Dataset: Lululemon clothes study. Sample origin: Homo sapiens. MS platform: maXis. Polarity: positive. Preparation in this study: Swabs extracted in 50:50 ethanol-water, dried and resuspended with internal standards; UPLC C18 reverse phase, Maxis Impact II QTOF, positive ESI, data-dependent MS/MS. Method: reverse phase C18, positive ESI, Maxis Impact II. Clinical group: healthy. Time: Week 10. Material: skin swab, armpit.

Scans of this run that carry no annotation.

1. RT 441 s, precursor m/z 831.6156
829.630|9
773.582|18
772.588|38
771.579|86
423.338|8
365.291|20
347.281|13
289.236|12
249.206|17
233.176|14
231.195|25
191.163|8
175.133|9
174.158|10
173.154|100
117.092|19
115.112|31
101.098|14

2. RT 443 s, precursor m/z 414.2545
414.258|100
412.753|65
405.178|53
366.153|39
320.179|85
309.105|38
250.094|38
249.066|39
247.046|64
246.064|36
227.022|36
211.024|49
193.037|43
191.021|83
175.065|39
117.089|38
115.110|64
101.094|38

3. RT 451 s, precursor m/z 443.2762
443.276|100
441.774|47
368.143|27
367.147|28
307.105|51
265.048|28
249.062|59
249.042|26
247.241|26
210.020|27
209.026|56
203.077|32
193.003|26
192.016|26
191.019|63
189.025|29
161.023|29
115.113|62

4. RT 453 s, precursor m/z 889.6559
831.629|19
830.626|43
829.623|93
365.289|23
347.276|22
307.248|17
290.244|18
289.237|31
249.185|14
233.176|16
231.195|50
191.163|17
175.133|17
174.154|18
173.154|100
117.093|22
115.112|50
97.104|13

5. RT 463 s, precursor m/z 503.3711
425.318|18
367.268|24
309.221|16
291.217|40
251.191|14
233.177|56
215.164|30
176.139|19
175.133|54
160.137|16
158.124|35
157.122|73
118.094|13
117.091|100
115.076|41
108.089|17
101.097|36
99.081|24

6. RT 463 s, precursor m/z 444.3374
367.269|3
349.258|4
309.228|3
291.215|10
234.180|2
233.175|32
176.137|6
175.133|50
174.158|4
173.154|24
135.101|4
118.094|7
117.092|100
116.116|5
115.112|51
115.076|7
101.096|7
99.081|4

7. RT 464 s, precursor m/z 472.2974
472.294|100
463.213|33
425.187|49
310.093|29
308.979|34
291.160|30
290.318|30
247.050|45
211.022|30
208.021|29
183.081|44
176.132|35
175.139|32
174.158|36
174.071|34
117.091|30
115.110|55
99.081|31

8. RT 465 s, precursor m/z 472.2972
462.203|42
425.200|45
386.703|42
366.127|45
365.132|42
363.126|66
319.175|49
311.101|46
289.098|46
251.061|57
251.037|57
249.053|52
248.996|45
247.047|54
209.024|71
203.090|52
115.115|100
77.064|51

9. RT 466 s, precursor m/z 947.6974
889.653|16
888.663|37
888.573|11
887.666|55
524.401|12
483.361|9
424.332|9
423.323|12
347.278|22
307.250|15
289.236|19
249.200|27
232.201|16
231.195|40
191.165|16
175.134|13
173.154|100
115.112|32

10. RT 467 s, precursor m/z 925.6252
925.621|100
771.434|10
713.396|7
655.351|5
641.382|5
474.803|5
474.303|5
473.795|8
473.302|16
473.245|5
472.799|12
472.301|32
365.147|5
305.089|8
249.064|4
247.044|5
232.113|5
173.157|5

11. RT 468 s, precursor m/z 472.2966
472.296|100
424.199|21
423.191|24
405.185|22
291.085|27
289.096|35
289.057|21
262.069|24
249.061|34
248.051|25
247.049|33
231.052|31
211.032|24
207.018|35
193.021|48
173.152|49
163.012|21
115.113|27

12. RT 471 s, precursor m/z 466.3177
466.317|100
463.811|6
429.277|4
371.228|4
369.262|4
231.194|5
215.144|3
214.158|3
186.124|4
185.143|3
175.163|4
173.154|25
135.083|3
116.113|5
115.151|3
115.112|31
115.073|3
81.031|3

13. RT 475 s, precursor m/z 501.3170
501.323|100
481.251|17
366.146|17
348.143|16
347.137|25
307.098|20
253.055|15
251.053|28
249.060|26
209.035|29
193.016|15
183.076|20
176.140|16
175.133|20
175.013|18
174.071|16
173.134|17
115.107|17

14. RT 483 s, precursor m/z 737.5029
735.863|16
735.521|100
717.947|27
559.369|15
550.302|18
506.574|22
471.381|14
465.295|18
428.248|22
413.059|17
385.267|21
377.748|17
353.229|15
315.231|15
311.973|15
249.207|18
173.153|26
123.123|24

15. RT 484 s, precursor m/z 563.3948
465.343|9
407.302|17
349.259|10
292.221|11
291.218|29
264.182|9
233.175|62
215.164|23
176.135|11
175.133|52
158.124|8
157.123|100
135.104|10
118.094|8
117.092|90
115.074|10
101.097|12
99.081|53

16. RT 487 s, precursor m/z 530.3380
530.336|100
494.234|19
366.142|19
364.140|25
291.072|22
289.088|22
256.098|24
247.045|30
234.165|18
209.033|19
207.017|20
191.004|18
188.997|18
188.032|21
173.142|20
173.113|17
118.093|16
115.109|36

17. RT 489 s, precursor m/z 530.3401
530.339|100
528.837|16
407.163|12
363.127|12
307.096|15
249.048|19
247.044|22
233.054|14
209.033|20
193.024|12
191.019|25
189.005|33
175.133|17
173.156|12
162.989|12
160.990|11
155.054|11
115.112|46

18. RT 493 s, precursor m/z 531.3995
349.258|5
291.217|13
234.177|5
233.175|41
231.195|12
176.138|8
175.133|74
174.159|8
173.154|59
173.118|4
159.140|4
118.095|13
117.092|100
116.115|8
115.113|74
115.075|15
101.097|13
99.081|9

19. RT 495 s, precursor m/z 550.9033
407.352|30
359.757|32
349.262|24
331.205|23
289.135|22
243.176|28
234.184|23
233.166|25
231.194|32
214.102|23
175.138|29
173.153|100
159.145|26
157.122|20
117.090|31
115.111|81
101.094|29
99.042|25

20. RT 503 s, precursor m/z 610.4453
407.304|5
350.251|6
309.226|7
291.215|17
233.174|30
231.159|7
215.162|14
176.136|10
175.133|56
173.119|6
159.138|10
158.126|12
157.123|65
118.093|6
117.091|100
115.075|21
99.081|53
87.042|5

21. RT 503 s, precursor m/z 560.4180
407.298|10
349.258|11
307.105|8
291.216|18
233.177|28
231.198|13
176.138|13
175.134|45
174.154|6
173.154|75
135.103|6
118.097|7
117.092|100
116.117|6
115.112|52
115.077|8
101.097|10
99.081|6

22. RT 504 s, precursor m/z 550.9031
550.904|22
445.320|15
429.274|20
369.254|15
291.215|16
243.176|32
233.176|19
231.196|34
214.159|19
175.156|15
175.132|17
173.153|100
159.140|24
133.100|16
117.091|28
116.114|17
115.112|95
101.096|16

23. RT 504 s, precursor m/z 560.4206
465.340|3
407.300|3
349.259|7
291.216|14
233.175|37
231.196|7
176.137|8
175.134|71
174.158|8
173.154|58
135.102|4
118.095|8
117.092|100
116.116|5
115.113|73
115.076|13
101.097|10
99.081|4

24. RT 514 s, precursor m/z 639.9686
349.256|17
292.222|18
291.216|22
271.188|16
260.136|17
234.172|15
233.184|15
217.173|15
216.164|17
194.124|20
175.133|80
159.132|18
157.147|16
157.124|100
117.091|98
115.075|23
101.098|21
99.081|26

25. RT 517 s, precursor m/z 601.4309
407.299|9
349.258|11
292.220|5
291.217|20
234.178|8
233.175|33
231.196|16
176.136|11
175.134|63
174.157|11
173.154|81
118.095|7
117.092|100
116.117|5
115.113|94
115.077|8
101.097|11
99.080|7

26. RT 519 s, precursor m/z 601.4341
407.301|7
349.260|8
291.217|14
234.178|7
233.175|50
231.195|14
231.161|4
176.138|8
175.133|60
174.157|12
173.154|91
135.101|5
118.094|6
117.092|100
116.115|7
115.112|87
115.076|13
101.096|10

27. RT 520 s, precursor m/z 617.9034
598.303|74
481.238|69
465.347|67
365.154|100
365.141|69
349.254|67
309.060|72
305.110|77
270.146|72
261.049|79
235.181|69
234.184|74
233.164|72
231.034|79
174.063|100
173.148|64
163.010|74
117.092|72

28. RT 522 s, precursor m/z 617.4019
617.402|70
481.227|15
465.337|21
407.304|18
376.260|16
350.262|17
307.082|16
233.171|24
231.052|22
175.214|19
175.130|56
174.159|27
174.079|18
173.154|60
117.092|54
115.113|100
115.076|47
101.097|36

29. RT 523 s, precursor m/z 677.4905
482.375|15
467.338|16
411.280|18
313.131|18
309.172|18
292.224|19
291.215|32
234.178|37
233.173|22
217.170|17
216.168|32
215.163|54
175.133|43
157.122|100
117.091|56
115.076|15
101.097|17
99.080|44

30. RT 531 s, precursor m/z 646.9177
646.923|100
543.257|52
481.243|43
350.261|41
307.106|48
307.081|87
305.096|44
291.099|44
251.195|59
248.039|41
247.049|96
231.192|46
195.013|43
193.146|56
175.131|52
174.071|70
117.093|100
115.114|52

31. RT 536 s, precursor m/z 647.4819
425.313|11
349.257|21
291.219|18
251.186|14
233.173|35
231.196|15
231.165|12
203.167|14
175.162|12
175.133|99
174.157|20
173.154|100
157.124|15
117.091|92
116.115|11
115.112|62
115.077|14
101.098|22

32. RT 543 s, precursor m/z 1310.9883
1310.992|98
1300.064|38
1293.978|33
1293.187|30
523.409|36
465.343|31
349.255|36
331.235|34
289.243|48
233.174|41
232.201|47
231.192|50
191.161|47
175.139|77
173.153|100
157.125|42
117.094|31
115.112|38

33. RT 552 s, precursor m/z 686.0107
523.379|11
465.343|7
407.296|6
349.260|10
291.218|23
233.176|41
232.201|7
231.196|26
176.137|12
175.133|42
174.159|9
173.154|100
159.138|10
118.095|10
117.092|61
115.112|80
115.076|20
101.097|23

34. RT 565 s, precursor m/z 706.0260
349.264|29
291.219|36
253.201|17
234.176|25
234.142|19
233.177|64
231.195|28
176.136|25
175.135|88
173.154|100
159.139|26
118.097|29
117.091|69
116.113|17
115.114|62
115.077|22
115.059|18
101.098|30

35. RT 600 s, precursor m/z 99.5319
97.029|85
97.009|88
92.948|76
91.028|80
88.023|78
88.005|76
87.008|93
84.958|56
79.997|100
79.017|56

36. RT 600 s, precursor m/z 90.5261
88.504|56
88.348|100
88.118|92
88.023|88
